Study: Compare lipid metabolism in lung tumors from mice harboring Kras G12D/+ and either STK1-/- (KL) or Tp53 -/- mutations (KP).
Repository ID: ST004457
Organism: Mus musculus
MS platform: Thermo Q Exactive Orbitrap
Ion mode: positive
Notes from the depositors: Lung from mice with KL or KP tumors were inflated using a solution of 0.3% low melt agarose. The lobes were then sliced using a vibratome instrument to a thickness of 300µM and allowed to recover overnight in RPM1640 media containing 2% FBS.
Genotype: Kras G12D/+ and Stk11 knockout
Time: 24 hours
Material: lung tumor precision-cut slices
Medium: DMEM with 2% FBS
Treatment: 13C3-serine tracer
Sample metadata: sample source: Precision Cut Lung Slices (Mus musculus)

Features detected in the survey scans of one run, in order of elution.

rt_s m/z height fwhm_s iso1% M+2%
349 327.078 1.6e6 6 19 -
349 449.335 7.5e5 5 24 -
350 426.342 1.8e6 6 18 5
350 279.195 1.0e6 10 19 -
350 434.311 6.9e5 6 17 -
350 387.330 6.0e5 21 - -
351 328.215 1.9e6 5 14 6
351 355.152 2.2e6 5 13 -
352 323.267 1.8e6 7 19 -
353 352.321 2.2e6 10 24 -
353 616.176 3.2e6 12 38 8
353 350.305 2.2e6 14 23 -
353 748.541 1.2e6 5 25 -
353 528.410 7.9e5 8 27 -
353 392.313 6.7e5 9 23 -
354 386.326 2.5e6 21 - -
354 331.188 1.2e6 5 17 -
354 256.144 1.1e6 5 12 32
354 370.295 1.0e6 9 22 -
354 321.240 9.1e5 28 - -
354 291.195 4.7e6 5 19 -
354 382.316 1.3e6 6 13 -
354 644.494 9.9e5 5 36 8
355 355.284 1.6e6 9 23 -
355 724.451 6.5e5 5 36 -
355 425.373 6.5e5 5 30 -
355 304.300 5.7e6 8 22 3
355 600.468 2.0e6 5 29 6
355 680.425 9.4e5 5 31 -
355 484.384 9.0e5 8 23 -
355 354.300 7.0e5 6 26 -
356 355.215 6.9e6 5 19 4
356 556.442 3.6e6 5 28 5
356 377.197 3.6e6 6 17 5
356 704.515 2.3e6 5 37 9
356 297.240 2.0e6 5 17 -
356 636.398 1.3e6 5 28 -
356 490.293 1.2e6 5 25 -
356 388.342 8.9e5 9 22 -
356 410.324 5.9e5 9 25 -
356 512.416 6.0e6 5 28 4
356 292.284 4.4e6 5 16 -
356 372.241 2.0e6 5 17 6
356 399.179 1.7e6 6 17 5
357 592.372 1.8e6 5 27 5
357 473.345 1.3e6 5 22 -
357 341.305 1.3e6 23 23 -
357 517.371 6.7e5 5 27 -
357 421.223 5.8e6 5 18 5
357 548.346 3.1e6 5 25 4
357 429.318 2.3e6 5 24 -
357 321.263 1.2e6 6 18 -
357 341.266 1.1e6 5 23 -
357 338.290 6.5e5 6 12 -
358 363.310 6.6e6 5 22 -
358 660.489 3.5e6 5 35 8
358 465.249 3.1e6 5 19 4
358 399.241 1.4e6 5 20 -
358 443.205 1.3e6 5 26 -
358 407.337 1.2e6 5 27 -
358 440.358 9.8e5 8 19 -
358 443.267 8.3e5 5 19 -
358 487.231 6.0e5 5 23 -
358 385.292 1.2e6 5 19 -
358 406.293 1.2e6 28 22 -
358 388.282 6.8e5 5 22 -
359 366.300 5.7e6 7 24 2
359 384.311 1.6e6 18 24 -
359 348.290 8.4e5 9 27 17
360 509.335 1.1e6 5 26 -
360 616.463 3.7e6 5 31 7
360 437.374 2.0e6 5 28 4
360 365.136 8.8e5 6 22 -
360 311.258 8.4e5 14 - -
361 299.258 1.7e6 29 17 -
361 343.154 1.1e6 6 24 -
361 277.237 1.7e6 6 14 -
361 489.298 7.3e5 6 23 -
362 274.274 1.6e6 7 19 -
362 269.248 1.5e6 5 19 -
362 396.332 8.1e5 8 17 -
363 572.437 3.7e6 6 31 5
363 288.253 1.8e6 6 18 -
363 335.165 1.6e6 7 20 5
363 708.489 6.9e5 5 35 13
363 441.369 4.5e6 5 26 3
363 490.293 3.6e6 5 22 4
363 357.147 1.3e6 7 18 -
363 466.293 7.2e5 8 21 -
364 368.316 3.3e6 28 24 -
364 463.350 1.1e6 5 24 -
364 500.417 7.6e5 5 26 -
365 408.308 1.8e6 23 22 -
365 413.230 1.1e6 5 19 -
366 440.268 6.2e5 4 22 -
366 528.411 3.8e6 5 30 4
366 664.463 7.8e5 5 36 11
366 297.242 6.6e5 18 - -
368 299.269 6.7e5 8 19 -
368 307.263 6.5e5 6 23 -
369 546.309 3.4e6 5 23 4
369 361.274 2.1e6 5 - -
369 564.319 1.4e6 5 25 -
369 390.298 1.2e6 14 21 -
369 586.301 1.1e6 5 24 5
369 492.308 1.0e6 5 - -
369 427.364 6.8e5 13 26 -
369 484.384 4.0e6 6 24 5
369 620.437 8.0e5 6 30 -
370 489.298 4.4e6 6 23 3
370 511.280 8.3e5 6 18 -
370 291.253 7.6e5 8 18 -
371 506.311 6.6e5 5 28 -
372 355.224 2.1e6 5 19 -
372 576.410 8.7e5 5 31 -
372 417.336 4.9e6 5 30 4
372 354.231 6.5e5 4 14 62
373 289.154 2.0e6 6 14 -
373 421.232 1.9e6 5 18 -
373 299.162 7.9e5 5 14 -
373 440.358 3.7e6 5 19 4
373 533.337 9.4e5 5 27 -
374 337.273 3.6e6 5 21 -
374 382.295 1.5e6 13 23 -
374 509.287 1.1e6 5 31 -
374 531.269 9.0e5 5 25 -
374 361.222 5.9e6 5 19 -
374 313.143 2.4e6 5 20 -
374 383.204 1.4e6 6 19 -
374 259.154 1.3e6 5 14 -
374 335.125 9.5e5 5 19 -
375 385.273 1.8e6 6 25 -
375 498.285 1.5e6 5 23 -
375 304.289 1.4e6 5 19 -
375 667.285 8.0e5 5 35 -
375 597.303 7.5e5 5 34 -
376 603.293 3.8e6 5 33 7
376 458.292 3.0e6 5 20 -
376 476.303 2.6e6 5 20 -
376 621.303 2.0e6 5 32 8
376 627.293 1.9e6 5 28 7
376 643.285 1.4e6 5 30 -
376 579.293 1.4e6 6 32 6
376 440.282 1.2e6 5 27 -
376 645.303 9.8e5 5 34 -
376 459.354 7.9e5 13 21 -
376 422.287 7.7e5 15 - -
376 532.384 7.5e5 6 24 -
377 396.332 2.7e6 5 20 -
377 718.531 1.0e6 5 37 10
377 492.308 3.1e6 6 24 4
377 573.292 7.8e5 6 33 -
377 330.264 7.0e5 5 14 -
377 339.157 6.3e5 6 16 -
377 379.305 6.0e5 6 32 -
378 546.283 1.3e6 6 36 9
378 570.282 1.1e6 6 40 12
378 279.159 7.1e6 7 18 1
378 298.347 6.1e6 9 24 2
378 490.290 3.8e6 5 20 -
378 301.141 3.6e6 6 15 -
378 273.185 3.6e6 7 20 -
378 281.247 9.9e5 15 20 -
379 339.289 1.6e6 6 - -
379 305.247 6.3e5 6 20 -
379 674.505 1.9e6 5 32 7
380 596.356 2.9e6 5 29 7
380 349.181 1.1e6 8 21 -
380 638.403 7.2e5 5 34 -
381 335.279 1.7e6 6 18 -
381 352.306 1.4e6 5 19 -
382 509.287 2.3e6 5 26 5
382 491.277 2.1e6 5 23 5
382 515.277 1.5e6 5 28 -
382 533.287 1.2e6 5 31 -
382 531.269 1.1e6 5 24 -
382 473.266 7.9e5 4 26 -
382 555.269 6.4e5 6 31 -
382 610.371 4.2e6 5 27 5
382 539.277 3.5e6 5 30 5
382 630.478 3.1e6 5 30 6
382 557.287 3.0e6 5 28 6
382 579.269 1.7e6 6 29 7
382 741.646 6.0e5 4 47 -
383 393.308 7.2e6 7 21 -
384 348.290 2.5e6 6 24 -
384 636.387 1.1e6 5 31 -
384 430.375 1.0e6 7 24 -
384 652.418 6.0e5 9 36 -
384 409.282 5.9e5 7 - -
385 406.293 6.1e5 6 21 -
386 586.452 3.8e6 6 33 5
386 420.310 8.8e5 5 30 -
386 308.279 7.8e5 6 16 -
387 542.324 2.8e6 6 29 6
387 291.253 2.6e6 6 16 -
387 485.287 7.0e5 4 27 -
388 416.337 4.9e6 6 20 3
388 506.264 1.3e6 5 - -
388 507.268 8.8e5 6 19 -
388 313.273 4.2e6 7 21 -
388 355.284 7.4e5 32 27 -
388 527.356 6.4e5 4 29 -
388 390.298 6.2e5 10 20 -
389 368.316 2.4e6 10 25 -
389 299.305 1.3e6 8 18 -
389 542.426 3.9e6 5 29 6
389 573.303 3.8e6 6 28 9
389 595.285 2.0e6 5 28 6
390 403.248 1.1e6 23 24 -
391 372.347 3.7e6 5 22 3
391 276.290 2.3e6 5 15 -
391 354.336 2.0e6 5 23 -
391 356.246 1.2e6 5 19 -
391 431.395 7.3e5 6 27 -
391 336.326 6.4e5 6 27 -
391 394.329 2.1e6 5 21 -
391 650.402 1.4e6 5 39 9
391 281.245 8.2e5 5 - -
392 398.326 5.9e6 8 23 3
392 638.403 3.6e6 5 31 6
392 498.282 8.7e5 6 39 76
392 364.251 6.3e5 5 18 -
392 426.261 1.3e6 5 19 -
393 498.399 3.5e6 5 25 4
394 516.306 6.2e6 7 26 4
394 634.452 5.8e5 6 40 -
395 542.324 6.8e6 5 30 4
395 564.306 8.1e5 5 29 -
395 298.274 7.9e5 12 20 -
396 393.317 1.2e6 20 11 -
396 584.473 1.1e6 5 32 -
396 303.289 3.8e6 5 21 -
396 429.380 2.5e6 19 25 3
396 383.246 2.4e6 5 19 4
396 320.316 2.4e6 5 18 -
396 452.277 1.3e6 6 - -
396 405.228 9.9e5 5 19 -
397 313.274 4.7e6 6 21 -
397 507.269 3.7e6 5 23 4
397 449.266 3.3e6 5 25 4
397 540.447 2.0e6 5 30 5
397 400.273 1.2e6 5 20 -
398 352.321 7.0e6 17 24 3
398 392.313 5.2e6 20 - -
398 454.374 3.3e6 5 21 5
398 518.324 2.7e6 8 27 6
398 576.377 1.2e6 5 27 -
398 620.404 8.1e5 4 34 -
398 335.294 7.1e5 18 28 -
398 496.420 2.9e6 5 25 4
398 652.418 2.5e6 5 29 6
398 303.232 8.7e5 8 20 -
399 452.394 3.1e6 5 24 3
399 532.351 3.0e6 5 28 4
399 334.310 9.6e5 13 23 -
399 457.350 7.1e5 5 27 -
399 511.303 6.3e5 6 - -
399 488.325 4.9e6 5 23 6
399 364.342 4.3e6 5 20 2
399 444.299 3.7e6 5 23 4
399 347.315 3.6e6 5 22 -
399 408.368 3.4e6 5 22 -
399 339.289 3.0e6 6 23 -
399 391.342 1.6e6 5 19 -
399 449.254 1.4e6 5 22 -
399 493.281 9.5e5 5 - -
399 590.426 7.6e5 6 29 -
400 351.298 9.3e5 6 23 -
400 676.418 7.8e5 5 41 -
400 500.276 2.3e6 5 29 -
401 581.308 1.8e6 5 30 5
401 386.326 9.3e5 6 25 -
401 599.319 8.5e5 5 29 -
401 487.356 4.4e6 5 23 4
402 482.324 4.7e6 6 24 4
402 410.347 2.5e6 5 20 -
403 524.298 1.8e6 6 29 -
403 546.400 1.0e6 6 28 -
403 403.232 3.4e6 5 20 -
403 517.329 1.1e6 6 27 -
404 372.347 6.4e6 5 25 4
404 329.159 1.3e6 5 17 -
404 532.280 1.2e6 8 - -
404 431.395 1.1e6 6 24 -
404 361.222 7.2e5 6 23 -
404 363.196 6.4e5 8 - -
404 553.372 5.9e5 8 30 -
404 394.329 3.4e6 6 24 -
404 354.336 2.6e6 5 22 -
404 324.290 1.5e6 13 - -
404 442.353 1.0e6 6 - -
404 397.331 1.0e6 13 23 -
405 463.320 6.0e5 5 26 -
405 688.416 2.6e6 5 33 7
406 348.290 2.8e6 6 - -
406 406.293 7.0e5 6 24 -
407 452.277 4.6e6 6 23 5
407 349.294 1.8e6 5 16 -
407 445.308 1.3e6 5 25 -
407 474.259 6.0e5 6 25 -
407 366.321 1.2e6 5 17 -
407 502.373 7.9e5 7 31 -
408 511.303 2.5e6 5 25 5
408 533.285 1.2e6 5 28 -
408 475.282 8.7e5 5 26 -
409 493.293 2.3e6 5 - -
410 424.342 6.1e6 5 25 3
410 559.324 2.5e6 5 27 6
410 690.434 1.3e6 5 42 -
410 332.321 1.9e6 6 24 -
411 313.321 3.1e6 13 20 -
411 558.295 7.6e5 5 23 -
411 600.468 7.4e5 5 32 -
412 574.339 4.8e6 5 26 5
412 590.322 3.3e6 6 33 -
412 454.329 2.7e6 6 23 -
412 448.342 2.4e6 6 23 4
412 398.326 1.3e6 7 21 -
412 582.295 5.9e5 6 - -
412 566.322 6.5e6 6 29 -
412 592.350 2.5e6 5 27 6
412 614.332 1.2e6 5 28 9
413 486.349 9.8e5 5 - -
413 458.347 6.0e5 6 - -
413 509.337 3.5e6 6 24 4
413 504.306 2.2e6 5 23 -
414 305.268 1.8e6 5 18 -
414 517.330 6.8e6 6 25 4
414 539.312 1.0e6 6 26 -
414 322.295 6.1e5 6 20 -
415 556.442 1.2e6 5 30 -
415 365.381 1.0e6 5 19 -
415 500.275 7.3e5 5 23 -
416 478.293 5.6e6 5 26 6
416 508.340 1.2e6 6 - -
416 382.262 7.1e5 5 21 -
417 524.275 2.3e6 5 27 -
417 548.274 1.5e6 5 30 9
417 410.266 9.4e5 5 20 -
417 361.273 7.5e5 6 23 -
418 467.290 8.8e5 5 25 -
418 311.294 3.0e6 6 21 -
418 348.274 1.1e6 5 15 -
419 706.465 1.5e6 5 38 9
420 512.416 1.7e6 5 26 6
420 526.315 1.6e6 5 26 -
420 471.379 1.4e6 5 22 -
420 504.334 5.1e6 5 26 5
420 486.324 5.0e6 5 26 3
420 332.320 2.2e6 5 22 7
420 468.313 1.8e6 4 28 -
420 261.242 1.2e6 5 15 -
421 326.378 7.0e6 9 23 3
421 579.387 9.1e5 6 37 -
421 558.295 1.2e6 6 31 -
421 606.295 6.8e5 6 40 -
422 582.295 1.0e6 6 30 -
422 603.388 8.5e5 6 32 -
424 390.298 5.2e6 5 22 3
424 427.364 2.3e6 5 27 3
424 351.289 6.3e5 9 25 -
425 548.274 2.1e6 7 31 10
425 468.389 2.1e6 5 24 5
425 694.465 1.6e6 5 42 10
425 624.387 1.5e6 7 37 8
425 716.448 8.9e5 5 41 9
425 650.402 7.4e5 7 50 -
425 350.305 5.6e6 9 21 3
425 422.324 1.4e6 7 30 -
425 333.278 8.5e5 8 - -
425 500.274 7.3e5 7 29 -
426 524.275 2.6e6 8 36 -
426 636.387 6.3e5 8 34 -
426 570.355 3.1e6 5 32 6
427 405.263 1.3e6 6 21 -
427 480.345 6.2e5 7 30 -
428 509.342 5.9e5 7 - -
429 638.403 2.4e6 7 33 9
429 555.388 1.8e6 8 - -
429 377.235 9.7e5 6 26 -
429 600.325 5.9e5 7 - -
429 508.339 2.2e6 8 - -
430 520.328 1.1e6 8 12 -
430 534.295 2.3e6 9 - -
430 424.363 2.1e6 6 24 6
432 546.355 3.3e6 5 30 5
432 307.333 3.9e6 9 19 -
432 289.323 3.1e6 9 18 -
432 528.308 1.7e6 5 31 10
432 326.305 1.4e6 17 22 -
433 300.290 4.6e6 8 25 15
433 282.279 4.4e6 8 22 14
433 682.428 6.1e5 6 29 -
434 313.274 2.4e6 6 18 -
434 476.275 1.9e6 5 23 -
434 402.357 7.5e5 7 27 -
435 634.369 1.6e6 5 32 5
435 381.336 1.2e6 6 26 -
435 352.321 1.1e6 6 20 -
